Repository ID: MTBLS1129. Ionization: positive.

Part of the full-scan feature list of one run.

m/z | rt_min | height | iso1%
516.305 | 5.69 | 4.8e3 | -
542.328 | 5.69 | 4.2e3 | 33
786.596 | 5.69 | 4.1e3 | -
711.458 | 5.70 | 5.7e3 | 45
252.269 | 5.72 | 1.9e4 | 15
231.907 | 5.72 | 5.4e3 | -
384.238 | 5.72 | 5.3e3 | -
306.300 | 5.72 | 4.1e3 | -
264.268 | 5.72 | 1.4e4 | -
282.583 | 5.72 | 1.2e4 | -
485.331 | 5.72 | 5.0e3 | 25
266.280 | 5.72 | 4.7e3 | -
306.296 | 5.72 | 3.9e3 | -
81.521 | 5.74 | 2.1e4 | -
359.225 | 5.74 | 7.3e3 | -
149.061 | 5.74 | 1.1e4 | 10
416.336 | 5.75 | 1.9e4 | 26
236.999 | 5.76 | 4.2e3 | -
61.008 | 5.76 | 7.6e3 | -
126.990 | 5.76 | 4.2e3 | -
281.051 | 5.76 | 4.0e3 | -
393.260 | 5.76 | 3.9e3 | -
337.077 | 5.77 | 1.1e4 | -
410.265 | 5.77 | 1.1e4 | 22
374.319 | 5.77 | 5.0e3 | 31
311.256 | 5.77 | 4.7e3 | 23
245.615 | 5.78 | 7.0e3 | 30
447.181 | 5.78 | 6.8e3 | -
490.222 | 5.78 | 5.0e3 | 27
474.257 | 5.78 | 5.0e3 | -
434.265 | 5.78 | 4.0e3 | -
259.153 | 5.80 | 4.3e3 | -
578.277 | 5.80 | 2.9e4 | 26
308.616 | 5.80 | 1.6e4 | 34
275.644 | 5.80 | 9.0e3 | 27
595.264 | 5.80 | 8.6e3 | 31
494.727 | 5.80 | 6.9e3 | -
513.298 | 5.80 | 6.8e3 | 56
476.313 | 5.80 | 6.7e3 | 25
300.627 | 5.80 | 6.2e3 | -
